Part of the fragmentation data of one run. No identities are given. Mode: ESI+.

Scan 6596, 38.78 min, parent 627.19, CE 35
mz = [321.53, 337.24, 362.18, 363.10, 449.33, 466.30, 467.37, 506.36, 524.41, 525.36, 542.36, 584.51, 585.41, 610.45, 611.28, 612.17, 617.78, 619.67]
abundance = [18, 16, 12, 19, 16, 34, 42, 39, 100, 55, 28, 24, 22, 21, 13, 21, 19, 24]

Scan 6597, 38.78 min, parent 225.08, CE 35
mz = [207.00]
abundance = [100]

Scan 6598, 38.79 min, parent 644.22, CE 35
mz = [245.15, 279.49, 326.15, 328.18, 378.41, 416.36, 482.38, 486.60, 531.47, 533.24, 535.52, 540.60, 574.05, 600.45, 611.25, 623.34, 625.39, 626.21]
abundance = [29, 19, 39, 59, 35, 21, 68, 34, 19, 30, 20, 27, 20, 86, 38, 38, 57, 100]

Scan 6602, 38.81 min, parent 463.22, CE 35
mz = [158.36, 207.09, 297.13, 301.14, 312.93, 325.34, 330.83, 342.98, 346.21, 385.10, 397.15, 409.11, 415.18, 417.38, 419.07, 427.08, 445.19, 454.58]
abundance = [9, 14, 39, 16, 10, 13, 11, 71, 10, 100, 12, 8, 11, 28, 13, 14, 65, 15]

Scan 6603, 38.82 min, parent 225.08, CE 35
mz = [207.03]
abundance = [100]

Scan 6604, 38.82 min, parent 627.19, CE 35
mz = [363.07, 466.10, 467.18, 506.36, 524.24, 525.29, 537.85, 542.27, 561.07, 582.50, 583.65, 584.56, 585.38, 593.75, 594.38, 599.10, 611.14, 617.16]
abundance = [28, 22, 58, 58, 100, 91, 23, 45, 21, 20, 23, 54, 42, 62, 24, 44, 78, 42]

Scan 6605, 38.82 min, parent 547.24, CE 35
mz = [175.20, 193.18, 205.11, 223.06, 241.01, 306.15, 307.02, 385.33, 415.20, 443.36, 493.18, 499.12, 501.18, 510.46, 511.07, 523.59, 528.61, 529.21]
abundance = [9, 9, 17, 67, 19, 5, 12, 15, 6, 6, 16, 100, 8, 7, 26, 6, 47, 75]

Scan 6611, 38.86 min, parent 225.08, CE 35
mz = [206.99]
abundance = [100]

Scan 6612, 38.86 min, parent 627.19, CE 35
mz = [363.18, 414.26, 466.14, 467.32, 524.32, 525.39, 542.31, 546.21, 560.58, 565.06, 569.46, 584.55, 585.51, 587.99, 599.11, 610.87, 611.60, 618.70]
abundance = [21, 31, 23, 43, 35, 57, 25, 29, 25, 31, 32, 97, 100, 23, 48, 46, 20, 37]

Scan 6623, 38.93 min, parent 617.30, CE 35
mz = [188.05, 214.09, 231.11, 599.01]
abundance = [4, 9, 100, 4]

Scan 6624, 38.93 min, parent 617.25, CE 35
mz = [188.01, 213.98, 231.01, 599.18]
abundance = [3, 10, 100, 2]

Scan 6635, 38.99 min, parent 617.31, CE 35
mz = [188.01, 214.10, 231.02]
abundance = [3, 11, 100]

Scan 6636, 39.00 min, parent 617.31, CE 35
mz = [189.12, 214.06, 214.99, 231.14, 232.16, 302.28, 312.24, 330.41, 408.35, 412.30, 454.92, 455.82, 486.24, 488.38, 574.28, 581.17, 600.18, 607.09]
abundance = [5, 11, 6, 100, 49, 3, 5, 5, 6, 3, 3, 3, 5, 5, 3, 3, 18, 3]

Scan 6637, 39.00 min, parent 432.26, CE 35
mz = [135.01, 147.05, 149.06, 160.95, 163.01, 165.10, 189.10, 207.07, 224.90, 368.85, 386.84, 415.27]
abundance = [3, 4, 9, 8, 4, 4, 14, 100, 85, 4, 20, 8]

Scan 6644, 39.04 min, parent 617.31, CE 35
mz = [188.13, 214.09, 231.00]
abundance = [3, 10, 100]

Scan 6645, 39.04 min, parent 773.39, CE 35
mz = [360.29, 393.95, 455.34, 464.07, 465.16, 542.35, 563.20, 572.29, 573.45, 579.98, 599.63, 610.29, 611.42, 626.89, 634.67, 686.75, 754.41, 755.28]
abundance = [32, 27, 27, 27, 57, 36, 27, 34, 27, 77, 32, 65, 100, 67, 55, 53, 78, 81]

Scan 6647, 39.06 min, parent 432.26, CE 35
mz = [135.02, 147.03, 148.96, 161.03, 162.98, 164.99, 189.12, 206.98, 224.39, 225.00, 386.77, 415.36]
abundance = [3, 3, 9, 6, 4, 3, 14, 100, 15, 72, 18, 3]

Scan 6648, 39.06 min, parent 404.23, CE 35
mz = [176.94, 206.96, 225.01, 241.87, 248.27, 264.94, 278.17, 305.25, 314.16, 326.17, 330.14, 358.20, 368.79, 375.32, 385.18, 386.23, 386.91, 395.25]
abundance = [5, 27, 100, 13, 3, 4, 3, 2, 6, 3, 3, 4, 4, 4, 7, 37, 54, 3]

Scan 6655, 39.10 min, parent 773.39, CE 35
mz = [349.12, 465.29, 610.29, 611.31, 625.13, 626.54, 641.41, 659.98, 660.97, 668.01, 682.11, 683.30, 729.57, 735.44, 737.35, 754.16, 754.92, 755.64]
abundance = [49, 76, 45, 100, 49, 30, 26, 34, 29, 51, 37, 28, 37, 32, 39, 53, 78, 83]

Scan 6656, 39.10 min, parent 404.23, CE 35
mz = [177.11, 207.03, 225.07, 241.87, 265.10, 295.35, 314.31, 341.30, 369.27, 376.05, 377.16, 385.23, 386.25, 387.03, 395.63]
abundance = [6, 34, 100, 14, 5, 2, 8, 3, 8, 5, 3, 4, 42, 65, 4]

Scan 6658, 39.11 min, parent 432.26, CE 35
mz = [135.07, 149.05, 151.03, 161.02, 163.03, 165.08, 189.06, 206.98, 224.81, 386.21, 386.88]
abundance = [3, 13, 2, 7, 4, 3, 13, 100, 84, 3, 17]

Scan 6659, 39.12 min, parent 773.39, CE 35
mz = [345.93, 360.17, 440.21, 450.37, 474.04, 505.26, 576.10, 591.38, 612.47, 644.68, 672.47, 690.27, 709.14, 712.43, 719.77, 729.74, 738.14, 756.23]
abundance = [23, 23, 26, 17, 16, 22, 36, 20, 100, 45, 19, 44, 19, 41, 19, 33, 28, 55]

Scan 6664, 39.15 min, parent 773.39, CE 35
mz = [413.02, 447.12, 465.15, 489.33, 557.09, 575.19, 593.03, 610.60, 611.36, 690.45, 708.25, 723.97, 736.97, 742.03, 743.77, 755.20, 761.48, 763.86]
abundance = [55, 56, 72, 36, 48, 77, 100, 68, 88, 39, 40, 36, 46, 47, 33, 80, 54, 75]

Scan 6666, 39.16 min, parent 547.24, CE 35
mz = [205.06, 207.10, 222.91, 235.02, 241.12, 307.05, 350.36, 385.18, 427.15, 445.16, 485.36, 487.15, 511.10, 513.07, 516.14, 522.45, 528.54, 529.21]
abundance = [32, 6, 31, 8, 8, 33, 12, 26, 8, 8, 17, 25, 25, 11, 12, 7, 39, 100]

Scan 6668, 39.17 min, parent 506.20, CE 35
mz = [488.24]
abundance = [100]

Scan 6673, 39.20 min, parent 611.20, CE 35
mz = [303.13, 329.10, 345.15, 369.17, 412.70, 413.30, 418.12, 431.11, 447.06, 449.08, 465.10, 489.11, 491.13, 539.01, 557.22, 574.50, 575.12, 593.05]
abundance = [36, 5, 12, 5, 4, 10, 6, 20, 34, 100, 31, 12, 8, 4, 12, 4, 34, 29]

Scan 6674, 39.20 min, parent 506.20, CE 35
mz = [488.15]
abundance = [100]

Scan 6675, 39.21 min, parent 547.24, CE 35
mz = [205.12, 222.94, 241.04, 296.43, 306.99, 350.19, 385.24, 427.00, 445.04, 485.25, 493.35, 503.43, 507.17, 510.94, 513.28, 516.08, 528.50, 529.10]
abundance = [23, 13, 14, 7, 28, 8, 11, 6, 8, 14, 7, 6, 8, 19, 12, 10, 16, 100]

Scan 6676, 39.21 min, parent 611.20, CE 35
mz = [262.97, 303.17, 329.45, 420.55, 432.15, 447.16, 448.39, 449.48, 450.16, 456.22, 466.17, 492.01, 519.91, 575.91, 576.55, 581.23, 593.33, 594.35]
abundance = [10, 9, 9, 9, 37, 11, 9, 16, 100, 9, 23, 21, 9, 21, 27, 11, 14, 36]

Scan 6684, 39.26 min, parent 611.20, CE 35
mz = [303.07, 345.11, 369.19, 413.20, 418.17, 429.06, 431.15, 447.05, 448.53, 449.15, 465.07, 473.14, 489.21, 491.02, 539.14, 557.10, 575.07, 592.90]
abundance = [70, 18, 10, 16, 8, 8, 30, 54, 11, 100, 58, 7, 19, 8, 6, 20, 52, 43]

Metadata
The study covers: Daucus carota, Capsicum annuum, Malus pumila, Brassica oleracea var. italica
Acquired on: LTQ-FT (Thermo Fisher Scientific)
Sample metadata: tissue: peeled fruit; isolate: KDRI2022_SE62_KP011; organism: Citrus sinensis
Study: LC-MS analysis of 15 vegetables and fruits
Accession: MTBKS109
